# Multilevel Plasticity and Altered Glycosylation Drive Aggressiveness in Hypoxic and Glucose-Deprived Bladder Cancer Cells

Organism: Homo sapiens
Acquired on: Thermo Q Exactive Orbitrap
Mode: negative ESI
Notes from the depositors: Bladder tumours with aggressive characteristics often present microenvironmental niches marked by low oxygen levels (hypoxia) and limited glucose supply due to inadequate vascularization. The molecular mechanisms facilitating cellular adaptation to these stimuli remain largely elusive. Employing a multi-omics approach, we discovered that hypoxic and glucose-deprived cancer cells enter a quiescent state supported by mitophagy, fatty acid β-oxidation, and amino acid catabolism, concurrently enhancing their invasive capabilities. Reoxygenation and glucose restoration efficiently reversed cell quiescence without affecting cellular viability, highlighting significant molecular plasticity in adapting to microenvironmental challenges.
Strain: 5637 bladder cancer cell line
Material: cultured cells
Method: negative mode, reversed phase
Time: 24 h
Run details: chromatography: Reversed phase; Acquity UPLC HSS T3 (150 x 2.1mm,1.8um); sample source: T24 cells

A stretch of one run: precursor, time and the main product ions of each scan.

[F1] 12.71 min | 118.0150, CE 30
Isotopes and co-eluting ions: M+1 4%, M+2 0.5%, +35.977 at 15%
{MZ: 66.0086 | ab: 10000; MZ: 118.0152 | ab: 7549; MZ: 100.9249 | ab: 782}

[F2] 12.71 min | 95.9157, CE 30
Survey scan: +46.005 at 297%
{MZ: 95.9158 | ab: 10000; MZ: 79.9561 | ab: 388}

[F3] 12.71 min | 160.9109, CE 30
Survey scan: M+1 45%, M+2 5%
{MZ: 160.9111 | ab: 10000; MZ: 115.9199 | ab: 8101; MZ: 118.0151 | ab: 4436; MZ: 66.0086 | ab: 2837; MZ: 125.8988 | ab: 1621; MZ: 90.0087 | ab: 1169; MZ: 134.0466 | ab: 1006; MZ: 117.9183 | ab: 997; MZ: 116.9199 | ab: 981; MZ: 123.9010 | ab: 830}

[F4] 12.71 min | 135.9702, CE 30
{MZ: 109.9411 | ab: 10000; MZ: 135.9703 | ab: 2040; MZ: 65.0133 | ab: 570; MZ: 93.0196 | ab: 437; MZ: 66.0085 | ab: 434; MZ: 80.9641 | ab: 371; MZ: 87.9992 | ab: 333; MZ: 109.0510 | ab: 194; MZ: 65.9973 | ab: 181; MZ: 110.9446 | ab: 105}

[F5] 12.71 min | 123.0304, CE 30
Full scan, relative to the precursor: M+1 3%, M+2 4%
{MZ: 96.0193 | ab: 10000; MZ: 79.9562 | ab: 1884; MZ: 94.9800 | ab: 865; MZ: 64.0052 | ab: 836; MZ: 104.1329 | ab: 622; MZ: 123.0300 | ab: 594; MZ: 65.9972 | ab: 485; MZ: 78.9906 | ab: 472}

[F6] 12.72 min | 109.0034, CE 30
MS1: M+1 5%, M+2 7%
{MZ: 99.9248 | ab: 10000; MZ: 81.9924 | ab: 9634; MZ: 109.0033 | ab: 8560; MZ: 66.0086 | ab: 7441; MZ: 65.0131 | ab: 4883; MZ: 64.9027 | ab: 3267; MZ: 67.0299 | ab: 3250; MZ: 54.0281 | ab: 3154}

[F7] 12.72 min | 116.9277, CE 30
{MZ: 116.9277 | ab: 10000; MZ: 99.9248 | ab: 2394; MZ: 66.0086 | ab: 1670; MZ: 90.0086 | ab: 314; MZ: 100.9248 | ab: 242; MZ: 89.1105 | ab: 50}

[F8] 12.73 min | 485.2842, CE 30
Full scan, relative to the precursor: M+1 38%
{MZ: 485.2841 | ab: 10000; MZ: 79.9562 | ab: 1713; MZ: 143.9010 | ab: 1290; MZ: 164.9433 | ab: 583; MZ: 317.2873 | ab: 445; MZ: 431.9747 | ab: 439; MZ: 370.2122 | ab: 404; MZ: 294.7993 | ab: 371; MZ: 164.8884 | ab: 342; MZ: 106.1290 | ab: 331}

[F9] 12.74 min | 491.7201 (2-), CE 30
{MZ: 79.9563 | ab: 10000; MZ: 143.9009 | ab: 5205; MZ: 235.1018 | ab: 655; MZ: 164.9442 | ab: 349; MZ: 145.8969 | ab: 282; MZ: 860.1146 | ab: 232; MZ: 767.5731 | ab: 230; MZ: 767.2340 | ab: 220; MZ: 890.7681 | ab: 203; MZ: 694.1270 | ab: 198}

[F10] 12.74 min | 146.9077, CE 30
{MZ: 61.9872 | ab: 10000; MZ: 57.9745 | ab: 854; MZ: 146.9078 | ab: 561; MZ: 80.9640 | ab: 259; MZ: 81.9522 | ab: 165; MZ: 79.9564 | ab: 142}

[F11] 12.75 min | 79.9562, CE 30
{MZ: 79.9563 | ab: 10000}

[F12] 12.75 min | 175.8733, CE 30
{MZ: 95.9158 | ab: 10000; MZ: 79.9562 | ab: 309; MZ: 80.9640 | ab: 140; MZ: 96.9152 | ab: 118; MZ: 112.9367 | ab: 111}

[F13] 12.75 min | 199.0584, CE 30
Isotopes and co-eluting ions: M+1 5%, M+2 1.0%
{MZ: 61.9872 | ab: 10000; MZ: 164.9403 | ab: 327; MZ: 79.9563 | ab: 305; MZ: 164.9955 | ab: 240; MZ: 119.9568 | ab: 219; MZ: 118.0039 | ab: 209; MZ: 57.9742 | ab: 198; MZ: 78.9911 | ab: 175; MZ: 60.0332 | ab: 168}

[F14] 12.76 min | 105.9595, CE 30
{MZ: 105.9595 | ab: 10000; MZ: 65.0133 | ab: 638; MZ: 61.9874 | ab: 133}

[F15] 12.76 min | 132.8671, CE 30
{MZ: 132.8672 | ab: 10000; MZ: 68.9946 | ab: 8140; MZ: 115.9199 | ab: 4983; MZ: 112.9846 | ab: 2617; MZ: 90.0086 | ab: 627; MZ: 115.0029 | ab: 467; MZ: 106.0397 | ab: 382; MZ: 106.0039 | ab: 331; MZ: 71.0129 | ab: 316; MZ: 65.9976 | ab: 278}

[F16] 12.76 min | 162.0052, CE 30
{MZ: 115.9199 | ab: 10000; MZ: 118.0151 | ab: 6016; MZ: 66.0086 | ab: 4536; MZ: 61.9871 | ab: 953; MZ: 118.9916 | ab: 688; MZ: 116.9203 | ab: 603; MZ: 125.8990 | ab: 239; MZ: 79.9565 | ab: 161}

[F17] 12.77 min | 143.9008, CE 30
{MZ: 79.9563 | ab: 10000; MZ: 143.9007 | ab: 296; MZ: 80.9642 | ab: 256; MZ: 80.9947 | ab: 179}

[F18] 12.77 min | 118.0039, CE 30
{MZ: 66.0086 | ab: 10000; MZ: 118.0042 | ab: 1682; MZ: 100.9251 | ab: 632; MZ: 101.9232 | ab: 140}

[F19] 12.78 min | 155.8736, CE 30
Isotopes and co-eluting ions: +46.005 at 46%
{MZ: 57.9745 | ab: 10000; MZ: 155.8738 | ab: 6577; MZ: 80.9641 | ab: 3987; MZ: 85.0033 | ab: 3315; MZ: 77.0055 | ab: 3115; MZ: 93.0005 | ab: 1159; MZ: 108.9897 | ab: 1069; MZ: 113.9253 | ab: 1018; MZ: 66.0085 | ab: 622; MZ: 96.9592 | ab: 618}

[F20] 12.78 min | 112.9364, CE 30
{MZ: 68.9946 | ab: 10000; MZ: 95.9513 | ab: 916; MZ: 112.9364 | ab: 304; MZ: 79.9563 | ab: 261}

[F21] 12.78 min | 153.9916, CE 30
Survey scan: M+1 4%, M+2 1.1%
{MZ: 87.9994 | ab: 10000; MZ: 153.9918 | ab: 7520; MZ: 127.0254 | ab: 6904; MZ: 85.0033 | ab: 4470; MZ: 96.9589 | ab: 677; MZ: 80.9642 | ab: 440; MZ: 66.0085 | ab: 427; MZ: 103.9943 | ab: 350; MZ: 87.8876 | ab: 294; MZ: 59.9996 | ab: 262}

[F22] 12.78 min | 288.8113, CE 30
{MZ: 112.9364 | ab: 10000; MZ: 208.8542 | ab: 1848; MZ: 164.9456 | ab: 522; MZ: 164.8978 | ab: 379; MZ: 89.9655 | ab: 357; MZ: 87.9652 | ab: 327; MZ: 148.1798 | ab: 297; MZ: 164.0385 | ab: 297; MZ: 117.8520 | ab: 292; MZ: 157.8546 | ab: 284}

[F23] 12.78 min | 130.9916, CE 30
{MZ: 61.9872 | ab: 10000; MZ: 115.9193 | ab: 239; MZ: 104.0118 | ab: 179; MZ: 89.0136 | ab: 178; MZ: 125.0435 | ab: 174; MZ: 83.9468 | ab: 150}

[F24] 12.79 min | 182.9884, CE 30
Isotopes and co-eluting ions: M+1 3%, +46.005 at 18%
{MZ: 112.9847 | ab: 10000; MZ: 68.9946 | ab: 5586}

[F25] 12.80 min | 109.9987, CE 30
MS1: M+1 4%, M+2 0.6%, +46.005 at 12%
{MZ: 109.9987 | ab: 10000; MZ: 99.9247 | ab: 580; MZ: 66.0087 | ab: 242; MZ: 83.9353 | ab: 118}

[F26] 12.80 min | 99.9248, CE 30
{MZ: 99.9248 | ab: 10000; MZ: 98.9481 | ab: 198; MZ: 98.9547 | ab: 116; MZ: 99.9536 | ab: 109}

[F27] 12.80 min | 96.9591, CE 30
{MZ: 96.9591 | ab: 10000; MZ: 79.9562 | ab: 406; MZ: 63.0656 | ab: 53}

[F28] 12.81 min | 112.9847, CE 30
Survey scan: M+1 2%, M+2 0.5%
{MZ: 68.9946 | ab: 10000; MZ: 95.9512 | ab: 1122; MZ: 112.9846 | ab: 346; MZ: 79.9563 | ab: 270}

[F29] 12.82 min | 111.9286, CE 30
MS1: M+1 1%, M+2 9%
{MZ: 68.9946 | ab: 10000; MZ: 79.9562 | ab: 6660; MZ: 63.9613 | ab: 1564; MZ: 111.9286 | ab: 1562; MZ: 95.9514 | ab: 1379}

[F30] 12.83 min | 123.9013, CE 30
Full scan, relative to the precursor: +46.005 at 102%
{MZ: 123.9012 | ab: 10000; MZ: 96.0191 | ab: 2600; MZ: 96.9589 | ab: 2369; MZ: 94.9798 | ab: 1443; MZ: 79.9562 | ab: 1317; MZ: 65.9973 | ab: 662; MZ: 68.9525 | ab: 267; MZ: 103.8777 | ab: 266}
